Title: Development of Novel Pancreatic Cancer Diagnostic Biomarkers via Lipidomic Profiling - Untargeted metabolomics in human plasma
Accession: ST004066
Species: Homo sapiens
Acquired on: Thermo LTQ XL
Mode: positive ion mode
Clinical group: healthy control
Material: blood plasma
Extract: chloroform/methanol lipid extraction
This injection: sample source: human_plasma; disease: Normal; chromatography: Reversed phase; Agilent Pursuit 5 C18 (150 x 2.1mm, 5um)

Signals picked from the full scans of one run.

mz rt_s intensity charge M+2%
121.122 28 2.8e7 - -
205.085 28 4.7e5 - -
149.022 28 4.9e5 - -
205.085 34 5.2e5 - -
205.085 57 4.2e5 - -
121.122 63 3.7e7 - -
62.068 63 4.9e5 - -
185.116 63 3.9e5 - -
203.052 66 4.9e6 - -
80.947 66 1.6e6 - -
138.906 66 1.0e6 - -
162.112 67 1.6e6 - -
114.066 67 1.3e6 - -
204.122 67 9.2e5 - -
96.921 67 1.1e6 - -
217.104 68 1.3e6 - -
116.070 69 1.2e6 - -
173.078 69 8.0e5 - -
136.047 71 9.9e5 - -
281.171 71 2.3e6 - -
232.895 71 9.3e5 - -
301.140 73 2.6e6 - -
219.026 74 2.6e6 - -
158.963 74 3.1e6 - -
226.951 74 2.9e6 - -
115.036 74 1.1e6 - -
90.976 75 3.8e6 - -
118.086 75 1.9e6 - -
242.924 75 1.8e6 - -
106.950 75 1.6e6 - -
174.937 75 1.2e6 - -
83.046 75 5.9e6 - -
157.083 75 1.8e6 - -
217.104 75 9.5e5 - -
152.021 75 9.1e5 - -
135.002 76 1.2e6 - -
132.101 80 6.3e6 - -
166.085 80 2.0e6 - -
245.135 82 2.1e6 - -
145.016 84 1.4e6 - -
414.214 84 8.2e5 - -
61.064 89 9.9e6 - -
229.140 90 4.5e6 - -
207.158 91 4.3e6 - -
224.185 91 1.5e6 - -
121.122 93 3.4e7 1 -
359.202 93 2.3e6 - -
391.229 93 1.9e6 - -
281.171 99 7.1e5 - -
373.218 100 8.0e5 - -
405.244 100 9.7e5 - -
376.258 105 4.1e7 1 2
393.285 105 2.3e7 - -
398.239 105 1.1e7 1 -
394.288 108 5.2e6 - -
79.075 108 3.6e6 - -
421.316 109 6.9e5 - -
419.259 111 6.1e5 - -
286.143 119 1.2e6 - -
260.193 119 4.7e5 - -
205.074 120 1.5e6 - -
317.171 122 8.6e5 - -
103.111 123 1.6e7 1 -
135.101 123 1.1e6 - -
83.046 123 6.6e5 - -
189.096 123 5.4e5 - -
205.085 126 4.2e5 - -
316.247 127 9.0e5 - -
260.236 136 3.3e6 1 -
199.168 136 5.4e5 - -
157.083 137 7.3e5 - -
358.200 139 5.3e5 - -
121.122 151 2.6e7 - -
185.117 153 3.9e5 - -
83.046 156 4.9e5 - -
121.122 156 2.6e7 - -
274.273 160 6.5e5 - -
185.117 162 4.8e5 - -
280.161 168 7.2e5 - -
288.288 169 3.5e6 - -
313.142 174 1.4e6 - -
281.171 175 4.8e6 - -
260.198 175 1.7e6 - -
259.189 176 1.2e7 - -
260.236 176 3.2e6 - -
185.116 176 9.3e5 - -
276.216 176 8.8e5 - -
149.023 179 1.8e6 - -
301.140 179 5.0e6 1 -
121.122 180 2.6e7 - -
279.158 180 9.2e6 1 -
205.085 180 2.4e6 - -
205.075 180 8.4e5 - -
415.291 186 2.0e6 - -
393.310 186 2.4e7 1 3
288.288 186 2.1e6 - -
290.283 190 4.0e6 1 -
352.306 191 1.1e6 - -
273.205 196 8.4e5 - -
157.083 196 5.4e5 - -
199.168 198 4.3e6 - -
287.220 198 3.5e6 - -
309.202 198 3.0e6 - -
304.247 198 2.3e6 - -
111.116 198 9.1e5 - -
260.193 199 6.9e5 - -
157.083 200 5.6e5 - -
145.016 200 4.9e5 - -
247.226 202 7.2e5 - -
329.257 204 8.5e5 - -
468.306 211 2.0e6 - -
542.322 211 1.1e6 - -
304.247 214 5.5e5 - -
494.322 218 3.5e6 1 -
516.304 218 8.7e5 - -
299.257 219 9.8e5 - -
228.231 223 8.5e5 - -
316.319 224 1.7e6 - -
568.337 225 1.8e6 - -
544.338 226 1.9e6 - -
482.322 226 6.0e5 - -
520.338 229 1.0e7 1 -
542.320 229 1.3e6 - -
478.290 230 6.4e5 - -
288.267 230 1.1e6 - -
214.252 232 1.1e6 - -
498.344 233 4.2e5 - -
149.022 235 5.7e5 - -
301.140 235 1.2e6 - -
315.252 235 6.4e5 - -
260.192 235 4.4e5 - -
546.353 237 7.1e5 - -
519.322 238 4.9e5 - -
280.262 240 4.0e5 - -
496.337 241 3.2e7 1 4
518.319 241 1.9e6 - -
270.278 242 6.0e5 - -
522.353 245 1.4e7 1 -
242.247 245 8.0e5 - -
544.335 247 1.3e6 - -
372.309 248 1.4e6 - -
377.265 248 1.0e6 - -
230.247 249 6.2e6 1 -
318.314 249 1.8e6 - -
281.171 249 8.0e5 - -
316.320 249 2.0e6 - -
256.262 252 1.0e7 1 -
325.309 252 5.9e6 1 -
279.158 252 3.8e6 - -
480.343 252 3.7e6 - -
343.319 252 3.7e6 - -
365.301 252 2.3e6 - -
301.140 252 1.5e6 - -
510.353 255 2.0e6 - -
482.358 255 3.5e6 - -
282.278 257 9.4e6 1 -
269.225 257 2.3e6 - -
228.231 258 2.3e7 1 -
270.278 258 3.9e6 - -
525.373 260 1.1e6 - -
346.273 260 2.5e6 - -
353.265 260 2.0e6 - -
508.374 260 1.7e6 - -
242.247 262 1.2e6 - -
283.273 263 7.7e6 - -
284.293 263 1.9e6 - -
379.280 264 2.6e6 - -
374.325 264 1.7e6 - -
357.298 264 8.4e5 - -
546.351 265 5.8e6 1 -
524.368 266 1.3e7 1 -
122.125 267 1.1e6 - -
298.309 269 1.7e7 1 -
242.247 272 6.2e6 1 -
270.278 273 1.7e7 1 -
292.260 273 1.1e6 - -
324.325 275 1.3e6 - -
284.293 279 7.7e6 1 -
306.275 279 5.7e6 - -
424.340 279 2.7e6 - -
413.264 279 1.1e7 1 -
167.033 280 1.1e6 - -
391.282 281 3.0e7 1 -
149.023 281 2.8e6 - -
473.316 282 3.3e6 - -
310.309 283 8.8e6 1 -
332.291 283 6.9e6 - -
371.314 283 5.5e6 - -
381.296 284 4.7e6 - -
393.296 284 2.0e6 - -
312.325 285 5.2e6 - -
298.309 286 2.2e6 - -
122.125 287 8.0e5 - -
256.262 288 4.7e7 1 -
135.101 288 5.2e5 - -
336.325 290 1.4e6 - -
244.262 290 7.0e5 - -
311.304 291 3.9e6 1 -
219.173 292 7.1e5 - -
199.168 293 3.6e5 - -
325.308 295 5.4e5 - -
371.314 297 3.3e5 - -
326.340 297 1.0e7 1 -
324.325 298 5.7e5 - -
280.262 299 5.0e5 - -
282.278 300 8.4e5 - -
270.278 301 4.1e6 1 -
298.309 302 1.4e7 1 -
320.291 302 1.8e6 - -
352.356 303 1.1e6 - -
312.325 304 1.2e6 - -
340.356 304 5.9e5 - -
281.171 305 6.2e5 - -
301.139 305 1.1e6 - -
407.384 306 2.8e6 1 -
360.322 308 8.0e6 1 -
338.340 310 2.3e7 1 -
435.358 310 2.0e7 1 -
457.340 310 3.2e6 1 -
98.984 310 1.2e6 - -
323.233 310 1.9e6 - -
122.125 314 6.7e5 - -
340.356 315 5.5e6 1 -
362.338 315 1.2e6 - -
284.293 316 4.3e7 1 2
366.321 316 1.6e6 - -
391.282 316 6.6e5 - -
205.085 316 5.3e5 - -
400.340 317 9.5e5 - -
298.309 321 1.1e6 - -
354.371 321 4.6e5 - -
280.161 321 4.1e5 - -
135.101 322 4.6e5 - -
340.320 322 7.4e5 - -
149.023 323 6.1e5 - -
301.140 323 1.3e6 - -
260.192 323 3.6e5 - -
281.171 325 7.7e5 - -
209.051 329 4.6e5 - -
425.361 329 4.2e5 - -
157.083 329 3.7e5 - -
372.291 330 5.7e5 - -
308.293 332 1.6e6 - -
298.309 332 4.9e5 - -
242.283 333 6.4e6 1 -
429.370 336 6.7e5 - -
586.436 336 5.8e5 - -
396.418 338 3.9e5 - -
340.356 339 5.9e5 - -
366.371 340 4.1e5 - -
258.278 342 2.3e7 1 -
675.541 344 1.1e6 1 -
157.083 345 2.7e5 - -
195.035 345 3.0e5 - -
426.356 349 9.6e5 - -
701.556 349 1.6e6 1 -
312.325 350 4.9e5 - -
442.352 351 2.3e6 1 -
494.564 353 8.8e5 1 -
149.022 353 3.8e5 - -
209.051 354 3.0e5 - -
157.083 355 2.9e5 - -
280.161 356 2.5e5 - -
205.085 358 2.9e5 - -
391.282 358 2.8e5 - -
185.092 358 3.7e5 - -
104.114 358 2.8e5 - -
195.035 358 2.6e5 - -
260.192 359 2.5e5 - -
689.557 360 3.7e5 - -
368.350 364 2.2e5 - -
756.551 364 2.5e5 - -
780.550 367 8.0e5 1 -
149.022 372 1.7e5 - -
756.550 374 2.7e5 - -
104.114 375 2.5e5 - -
663.450 376 1.0e6 1 -
703.571 377 3.8e6 1 9
806.565 382 6.6e5 1 -
379.352 385 2.1e6 1 -
732.550 386 2.0e5 - -
782.567 389 8.5e5 1 12
272.293 392 1.1e5 - -
808.581 393 1.1e5 - -
758.566 397 1.3e6 1 11
185.092 403 2.6e5 - -
281.171 403 2.5e5 - -
199.168 403 1.5e5 - -
258.278 404 1.5e6 1 -
143.045 404 2.0e5 - -
157.083 404 1.7e5 - -
195.035 404 1.5e5 - -
209.051 404 2.0e5 - -
83.046 404 1.9e5 - -
272.293 404 1.8e5 - -
808.581 406 1.7e5 - -
149.022 412 1.7e5 - -
452.480 413 3.4e5 - -
784.581 414 1.5e6 1 -
810.598 414 3.8e5 - -
818.603 414 2.9e5 - -
61.064 415 3.7e6 - -
369.349 416 3.8e6 1 -
742.571 416 1.4e6 1 -
115.191 416 2.7e5 - -
768.587 417 1.5e6 1 -
772.582 418 4.3e5 - -
794.602 419 3.5e5 - -
279.158 419 8.8e5 - -
301.140 420 4.4e5 - -
281.171 420 3.1e5 - -
149.022 420 2.4e5 - -
731.604 422 2.2e5 - -
834.599 423 2.0e5 1 -
734.566 423 1.4e5 - -
760.583 428 1.1e6 1 12
143.045 434 2.3e5 - -
185.092 434 3.4e5 - -
115.014 435 1.3e5 - -
810.597 435 3.3e5 1 -
83.046 436 2.2e5 - -
301.140 438 2.8e5 - -
281.171 438 2.8e5 - -
157.083 438 1.7e5 - -
786.598 443 8.2e5 1 12
157.083 450 1.8e5 - -
205.085 452 2.8e5 - -
280.161 452 2.3e5 - -
199.168 452 1.9e5 - -
391.282 452 2.6e5 - -
272.293 453 2.5e5 - -
421.399 455 2.6e5 - -
143.045 456 3.6e5 - -
812.614 459 3.8e5 1 -
83.046 461 2.3e5 - -
480.512 465 1.6e6 1 -
391.282 468 3.5e5 - -
272.293 468 2.5e5 - -
259.189 468 1.9e6 1 -
279.158 468 1.8e6 1 -
135.101 468 3.8e5 - -
149.022 468 3.8e5 - -
205.085 468 3.3e5 - -
195.035 468 2.4e5 - -
115.014 469 2.8e5 - -
195.035 475 2.0e5 - -
759.635 477 2.9e5 - -
83.046 480 4.4e5 - -
115.014 480 2.6e5 - -
788.614 482 4.2e5 - -
789.617 484 2.0e5 - -
270.314 488 2.7e6 1 -
811.665 490 3.6e5 - -
286.309 503 2.1e7 1 2
391.282 503 3.5e5 - -
302.143 510 3.2e5 - -
259.281 510 3.7e5 - -
122.125 516 3.1e5 - -
647.456 518 1.2e6 - -
648.459 520 5.6e5 - -
149.022 521 4.0e5 - -
508.543 525 3.0e6 - -
509.546 527 1.2e6 - -
301.140 531 2.6e6 - -
157.083 531 6.2e5 - -
259.281 531 4.5e5 - -
302.143 534 4.3e5 - -
463.446 540 8.8e6 1 3
787.666 543 3.2e5 - -
813.682 547 5.8e5 1 -
122.125 548 3.1e5 - -
259.281 555 3.0e5 - -
157.079 557 5.5e5 - -
115.014 559 3.6e5 - -
205.085 564 2.7e5 - -
205.085 568 3.1e5 - -
259.281 575 5.2e5 - -
369.350 575 4.4e5 - -
258.278 576 2.8e6 - -
391.282 577 3.4e5 - -
205.085 577 3.0e5 - -
122.125 585 3.1e5 - -
205.085 590 3.4e5 - -
122.125 590 2.9e5 - -
391.282 597 3.3e5 - -
309.202 598 3.3e5 - -
537.578 604 5.0e5 - -
536.574 606 1.3e6 - -
115.014 611 3.3e5 - -
279.158 615 2.1e6 - -
209.051 615 8.0e5 - -
205.085 615 4.6e5 - -
391.283 615 4.2e5 - -
122.125 618 3.7e5 - -
259.281 621 4.7e5 - -
135.101 645 3.4e5 - -
413.265 646 2.9e5 - -
122.125 671 3.1e5 - -
122.125 679 3.9e5 - -
122.125 690 3.4e5 - -
